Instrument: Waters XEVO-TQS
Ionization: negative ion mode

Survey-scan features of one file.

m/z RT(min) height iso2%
276.416 8.02 4.1e6 -
248.241 8.02 3.9e6 -
347.681 8.02 3.8e6 -
247.281 8.05 7.5e6 -
377.134 8.05 6.1e6 -
276.992 8.05 4.5e6 -
324.374 8.05 4.4e6 -
297.610 8.09 3.9e6 -
276.480 8.12 5.0e6 -
178.252 8.16 5.5e6 -
212.767 8.16 4.7e6 -
347.553 8.16 4.4e6 -
347.489 8.16 3.3e6 -
179.340 8.19 9.6e6 -
278.785 8.19 5.4e6 -
250.162 8.19 4.2e6 -
249.266 8.19 3.8e6 -
324.246 8.19 3.4e6 -
181.325 8.22 7.8e6 -
226.278 8.22 5.3e6 -
164.612 8.26 5.6e6 -
212.831 8.26 5.4e6 -
182.606 8.36 6.0e6 -
278.657 8.43 1.0e7 -
341.406 8.43 1.0e7 -
341.086 8.43 1.0e7 -
254.068 8.43 9.9e6 -
226.470 8.43 9.7e6 -
276.544 8.43 9.6e6 -
258.038 8.43 9.6e6 -
278.913 8.43 9.5e6 -
341.470 8.43 9.5e6 -
250.034 8.43 9.4e6 -
279.041 8.43 9.4e6 -
158.272 8.43 9.3e6 -
258.102 8.43 9.2e6 -
249.458 8.43 8.4e6 -
249.522 8.43 8.4e6 -
276.800 8.43 8.2e6 -
227.110 8.43 7.8e6 -
